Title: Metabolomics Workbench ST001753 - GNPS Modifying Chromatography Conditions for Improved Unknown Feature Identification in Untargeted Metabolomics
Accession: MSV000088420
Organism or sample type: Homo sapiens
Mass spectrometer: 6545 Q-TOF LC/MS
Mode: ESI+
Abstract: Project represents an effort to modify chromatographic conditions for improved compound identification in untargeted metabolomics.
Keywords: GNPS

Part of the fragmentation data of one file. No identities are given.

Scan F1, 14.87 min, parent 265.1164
#mass/charge	rel_int
41.0557	18
55.0197	12
57.0512	15
67.0741	36
70.0854	23
72.1009	29
106.0867	17
110.0926	6
121.0490	16
123.0757	47
124.0539	6
143.1378	8
151.0710	41
152.0550	100
166.0533	19
169.0006	19
173.0453	14
176.9787	10
177.1086	29
177.9883	20
178.9884	29
180.1733	21
187.1545	7
191.1284	8
192.9480	22
201.0445	30
207.0528	10
209.0259	31
219.0485	24
220.0403	38
221.1341	11
222.0726	14
228.9754	9
232.9591	36
248.1592	16
258.1087	17

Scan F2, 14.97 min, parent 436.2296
#mass/charge	rel_int
70.0852	12
88.0590	10
115.1097	8
120.1034	41
129.1277	5
130.0889	17
133.1198	6
136.9428	5
158.1152	30
173.0925	5
175.1115	12
175.1421	100
176.1432	7
189.1197	10
190.1201	8
200.0902	5
203.1044	7
217.1217	9
234.1161	5
234.1463	73
260.0331	5
262.1428	23
305.1815	20
315.1696	17
322.2075	12
332.1855	7
342.1658	13
343.1598	6
359.1960	6
385.1762	8
386.1674	6
401.2128	6
402.1963	14
418.2418	14
419.2240	69
420.2317	11

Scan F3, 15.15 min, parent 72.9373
#mass/charge	rel_int
41.0395	3
42.0337	3
44.9924	7
45.0343	10
53.0387	2
54.0377	2
55.0546	6
55.9349	67
56.0502	7
57.0565	2
72.9373	100

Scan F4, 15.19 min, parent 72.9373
#mass/charge	rel_int
41.0387	5
44.9921	5
45.0343	12
55.9348	82
57.0574	5
72.9372	100

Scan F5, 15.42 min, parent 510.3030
#mass/charge	rel_int
70.0645	3
122.0272	1
143.1890	2
154.0841	1
181.0966	3
201.1181	2
209.0917	3
211.0977	1
217.0789	2
227.1044	2
251.1535	1
277.1371	1
283.1244	1
287.0629	2
294.1445	1
354.2001	20
355.2039	2
392.7408	1
397.2166	4
397.7176	1
419.2717	2
420.2553	3
446.6718	3
449.2808	2
450.2666	16
451.2600	4
465.8929	1
467.0662	1
480.2774	4
492.2885	19
493.2888	3
501.2289	2
501.5032	1
502.1152	1
503.2701	1
510.2987	100

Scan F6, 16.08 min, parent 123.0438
#mass/charge	rel_int
41.0264	5
42.0345	30
53.0141	91
54.0221	23
68.0372	100
81.9374	8
123.0429	7

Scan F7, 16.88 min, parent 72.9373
#mass/charge	rel_int
41.0384	2
42.0338	3
44.0498	3
44.9922	3
55.0541	2
55.9347	65
55.9576	3
57.0573	11
58.0613	2
72.9373	100

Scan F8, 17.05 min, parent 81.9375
#mass/charge	rel_int
41.0392	100
41.0645	3
54.0417	40
55.0411	91
65.0396	98
65.0701	5
66.0472	57

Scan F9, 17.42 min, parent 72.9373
#mass/charge	rel_int
44.9916	3
45.0347	3
55.0551	11
55.9348	73
58.0608	3
72.9374	100

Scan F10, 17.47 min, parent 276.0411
#mass/charge	rel_int
58.0279	36
120.0275	16
123.0650	23
129.1017	4
145.0872	8
151.0252	3
153.0276	11
156.0607	19
158.0901	21
159.0896	69
169.0624	40
169.9777	18
173.8686	11
178.0538	30
184.0744	41
186.0842	41
194.0479	20
195.9088	33
195.9722	18
198.9603	35
201.9038	20
202.0824	17
203.0897	58
204.0024	23
212.1065	26
214.0208	9
216.1577	23
216.2319	2
235.1123	26
240.1020	26
250.9228	22
261.1115	33
276.0399	100

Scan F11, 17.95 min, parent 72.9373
#mass/charge	rel_int
42.0348	7
43.0378	2
45.0344	12
55.9349	70
56.0574	6
57.0571	2
58.0618	2
72.9375	100

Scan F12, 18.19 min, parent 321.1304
#mass/charge	rel_int
145.0176	30
187.0276	7
189.0425	38
190.0462	5
215.0558	8
233.0691	100
259.0851	5
277.0956	61
303.1403	6
321.1272	65

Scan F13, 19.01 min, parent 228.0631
#mass/charge	rel_int
53.9369	50
56.0564	16
72.0445	3
83.0849	100
83.1199	7
86.0973	30
96.0881	25
99.0410	55
99.0773	18
128.8688	21
152.1440	26
154.0810	75
154.1210	4
164.0659	21
164.1099	43
167.8635	23
168.0646	31
180.0085	59
182.0463	18
182.0945	57
184.0395	88
198.1506	14
210.1822	21
210.9247	50

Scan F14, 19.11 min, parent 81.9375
#mass/charge	rel_int
40.0272	64
40.9874	100
53.0398	45
54.0414	15
55.0412	58
55.9346	62
67.0402	24
79.0510	37

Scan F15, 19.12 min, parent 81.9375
#mass/charge	rel_int
40.9870	27
54.0347	100
55.0549	33
67.0413	59
79.0521	13
80.0570	24

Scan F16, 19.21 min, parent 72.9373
#mass/charge	rel_int
41.0394	3
42.0347	4
44.9937	4
45.0337	3
55.9347	70
56.9642	3
57.0578	10
72.9371	100

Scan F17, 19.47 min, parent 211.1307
#mass/charge	rel_int
44.0480	51
55.9365	17
70.0664	34
82.0640	44
84.0888	58
91.0525	41
100.0726	17
100.9877	43
108.9737	54
114.0532	29
117.0712	63
123.0272	27
124.1094	56
132.0952	63
135.0927	42
147.0052	21
147.9202	22
148.9639	32
149.9718	17
150.9820	16
151.1193	51
151.8646	46
164.9539	28
170.9888	54
174.9592	77
175.9629	31
180.1024	47
181.0961	53
183.0336	100
183.9617	10
192.9702	21
192.9839	15
193.9884	30
194.1470	30
208.0363	41
211.1272	23

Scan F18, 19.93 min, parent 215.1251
#mass/charge	rel_int
55.9337	3
70.0658	6
71.9509	5
72.0800	1
86.0945	7
88.9812	2
97.9234	1
114.0497	3
116.9831	7
125.1143	1
127.0347	3
140.9115	5
142.9189	5
142.9518	1
151.0709	7
152.0836	4
157.8982	6
159.0791	3
160.0768	11
168.9648	1
169.0771	11
169.1119	1
170.0559	1
172.0384	5
172.0662	1
176.8982	11
176.9533	1
185.1894	1
187.0827	4
215.1250	100

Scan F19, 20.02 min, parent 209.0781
#mass/charge	rel_int
44.0503	52
45.0359	42
51.9409	36
70.0665	22
81.0679	52
84.0450	9
93.0678	9
95.0512	24
95.0863	22
95.9548	12
97.0130	17
120.0790	24
120.9727	66
121.0834	73
145.0992	41
153.1325	7
164.0163	46
167.0900	34
176.9627	100
177.0057	8
188.9071	10
189.9043	10
191.0713	27
194.1964	4

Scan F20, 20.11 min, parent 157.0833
#mass/charge	rel_int
52.9482	100
55.0187	46
67.9343	47
68.9799	6
69.0163	6
70.0275	40
72.9857	44
83.9289	43
84.9308	38
84.9590	3
96.9354	37
102.0404	3
112.9639	40
129.0690	23
130.0632	34
138.9571	26
157.0844	19

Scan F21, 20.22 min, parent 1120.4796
#mass/charge	rel_int
462.2007	2
637.2453	13
637.3135	1
957.0233	14
973.7153	3
1016.0892	4
1020.6034	1
1024.6415	2
1030.8972	2
1120.4744	100

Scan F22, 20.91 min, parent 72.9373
#mass/charge	rel_int
42.0345	7
43.0547	3
45.0331	4
55.9348	73
57.0573	11
71.0701	3
72.9372	100

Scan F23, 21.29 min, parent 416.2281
#mass/charge	rel_int
44.0503	7
81.0694	11
84.0793	3
86.0941	3
99.0459	4
102.0906	6
123.1157	39
124.1196	4
133.0572	3
145.0475	5
159.0659	11
162.0759	5
176.0883	7
196.0601	3
202.1067	99
216.1218	84
217.1266	4
228.1163	3
242.1372	8
416.2272	100

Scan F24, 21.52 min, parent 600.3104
#mass/charge	rel_int
157.1077	2
226.1272	1
354.1428	3
356.1628	1
358.2175	1
364.1587	1
369.2160	1
377.1604	2
386.1128	2
404.1036	1
434.0691	1
442.9464	1
459.2303	3
484.1311	2
487.1725	1
487.2307	13
497.7162	1
523.4415	3
565.1612	2
567.1178	1
572.3116	37
572.8328	1
573.3099	4
582.1873	3
600.3084	100

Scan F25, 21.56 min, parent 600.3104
#mass/charge	rel_int
85.0850	8
87.0795	9
123.1133	13
157.0979	4
171.0751	6
184.1736	3
226.1239	6
235.1419	3
246.1031	8
310.1399	4
373.1811	2
384.2302	5
398.2008	6
411.0968	3
421.1064	3
424.1326	4
428.2367	3
459.2187	8
470.2030	2
487.2183	15
487.2423	10
492.1193	3
499.7369	4
533.1903	3
540.1381	6
546.6246	7
548.2231	5
570.5441	3
572.3143	74
573.3206	7
579.9144	9
582.1307	3
600.3107	100

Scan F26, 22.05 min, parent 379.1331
#mass/charge	rel_int
72.0812	1
86.0976	1
95.0832	3
110.0710	1
136.0731	1
140.1160	1
145.0172	2
152.1102	2
159.0330	2
167.0094	1
187.0230	2
189.0435	2
195.1019	1
196.1415	2
203.0568	2
204.1341	1
208.9437	1
214.0693	1
229.0243	1
233.0692	5
247.0813	3
251.1268	2
277.0643	1
277.0950	26
278.0934	2
283.1714	2
285.3253	3
285.9386	1
291.1146	5
291.9700	2
299.0742	1
315.0917	1
317.1480	1
321.1249	3
335.1283	2
379.1293	100

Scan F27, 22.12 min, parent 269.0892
#mass/charge	rel_int
43.0548	3
84.9589	10
95.0603	4
110.0702	16
123.0389	11
130.0647	100
132.0769	6
151.1218	4
159.0913	3
167.0648	3
169.1552	5
181.0826	23
191.0682	3
191.1347	6
196.0698	3
221.9543	3
224.0695	4
224.1038	4
226.0030	4
241.9501	5
269.0857	13

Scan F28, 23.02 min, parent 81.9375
#mass/charge	rel_int
40.9866	24
41.0395	23
42.0417	62
53.0393	100
55.9349	41
67.0402	22
79.0539	44

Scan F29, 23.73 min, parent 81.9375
#mass/charge	rel_int
42.0418	13
53.0393	35
54.0322	19
55.0545	100
67.0400	11
80.0469	5

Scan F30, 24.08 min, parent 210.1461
#mass/charge	rel_int
54.0303	100
54.0591	7
84.9502	9
86.0950	56
91.0549	52
95.0813	21
105.0335	29
109.0517	51
110.0681	18
124.0748	47
138.9620	74
139.0046	3
149.8707	52
151.8982	18
154.1566	10
163.9225	31
164.0703	74
169.0524	77
175.1270	26
182.9672	19
192.1016	34
192.9075	31
210.1423	33

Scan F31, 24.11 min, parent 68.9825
#mass/charge	rel_int
40.4945	55
40.9879	62
41.0087	5
42.0340	100
55.9556	52

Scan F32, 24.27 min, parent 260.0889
#mass/charge	rel_int
55.0532	13
55.9344	30
57.9418	21
83.9312	18
99.0817	100
107.0596	27
128.9852	34
142.0595	4
142.9036	23
147.1096	40
162.0538	17
170.9012	11
171.8755	22
172.8523	26
174.8741	23
181.8682	26
186.8590	70
196.1122	26
198.9286	70
213.8626	31
216.9991	31
226.9915	37
245.0473	30

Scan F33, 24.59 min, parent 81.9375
#mass/charge	rel_int
40.9870	37
41.0391	100
54.0321	22
54.9475	12
62.9613	13
67.0408	7
78.0386	9
80.0574	6

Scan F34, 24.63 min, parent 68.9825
#mass/charge	rel_int
41.0387	100
42.0330	20
55.9326	7

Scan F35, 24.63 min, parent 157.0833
#mass/charge	rel_int
41.0383	18
51.9407	53
52.9478	100
55.9351	8
56.9423	8
58.0515	7
67.9520	18
68.9424	7
70.9377	24
71.0502	23
71.0679	21
72.9367	7
83.9286	76
86.9924	8
94.9401	8
96.9373	89
97.0280	17
97.0821	5
100.9297	9
101.1053	6
108.9483	10
113.0176	7
126.9776	7
128.8695	6
139.0476	20
139.0839	28

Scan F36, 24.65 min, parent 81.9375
#mass/charge	rel_int
40.9868	34
42.0420	47
53.0382	100
65.0374	92
67.0426	40
77.0362	22

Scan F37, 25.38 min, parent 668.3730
#mass/charge	rel_int
86.0955	5
152.0769	2
185.1202	5
221.0844	4
225.0982	8
250.1346	3
296.1306	19
297.1304	5
313.1847	4
338.1430	5
342.8098	4
355.0742	5
381.2213	4
409.2196	7
444.2766	9
465.1743	2
478.2380	8
504.7466	8
510.3828	2
520.1833	6
537.2785	24
545.6387	10
552.6801	4
573.2288	2
576.9069	3
600.6389	5
632.3575	1
638.3488	3
638.7554	1
647.7526	1
650.3651	2
651.3414	1
652.3482	3
662.7631	4
668.3713	100

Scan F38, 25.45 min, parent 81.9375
#mass/charge	rel_int
41.0402	53
42.0348	56
54.0423	28
55.9340	17
67.0430	100
79.0535	71

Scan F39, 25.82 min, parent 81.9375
#mass/charge	rel_int
40.9877	100
54.0325	12
54.0424	27
55.0533	20
56.0538	26

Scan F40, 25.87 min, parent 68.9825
#mass/charge	rel_int
41.0387	100
42.0332	28
51.9411	60
